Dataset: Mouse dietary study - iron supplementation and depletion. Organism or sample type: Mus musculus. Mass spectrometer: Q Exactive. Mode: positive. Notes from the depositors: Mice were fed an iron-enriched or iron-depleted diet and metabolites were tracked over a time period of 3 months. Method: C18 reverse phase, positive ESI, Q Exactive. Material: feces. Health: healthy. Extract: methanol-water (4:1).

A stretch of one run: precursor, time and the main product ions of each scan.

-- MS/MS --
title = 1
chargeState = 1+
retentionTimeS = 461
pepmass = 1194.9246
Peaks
135.1174;2
161.1328;2
175.1482;2
195.1381;3
215.1794;4
221.1531;2
243.2102;2
247.1689;2
321.2583;3
339.2681;11
357.2789;100
375.2890;8
410.3260;11

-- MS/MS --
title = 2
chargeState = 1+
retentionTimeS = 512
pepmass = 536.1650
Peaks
91.0579;10
149.0449;24
167.0556;24
221.0843;4
223.0637;5
225.0426;4
239.0952;7
281.0511;22
283.0303;6
299.0617;100
344.9763;19
359.0292;9
415.0366;15
503.1078;6

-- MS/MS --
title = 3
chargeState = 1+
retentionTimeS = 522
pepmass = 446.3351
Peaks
150.0677;24
151.0755;100
152.0834;14
164.0832;8
165.0911;12
173.0959;7
175.1117;8
187.1117;12
189.0907;8
191.1067;30
205.1222;6
400.3336;33
428.3257;41
446.3389;91

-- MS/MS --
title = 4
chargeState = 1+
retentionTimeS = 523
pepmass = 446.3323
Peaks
150.0676;23
151.0755;100
152.0835;10
164.0836;8
165.0911;26
166.0947;9
173.0965;8
187.1116;10
189.0906;8
191.1069;31
205.1223;7
400.3336;30
428.3250;46
446.3389;96

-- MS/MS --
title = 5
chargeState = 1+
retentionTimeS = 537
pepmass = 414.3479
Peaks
95.0858;3
149.0958;3
150.0675;15
151.0754;73
152.0818;6
164.0831;3
165.0917;4
175.0749;3
189.0908;4
191.1066;23
306.2930;4
306.3272;6
306.3583;4
414.3492;100
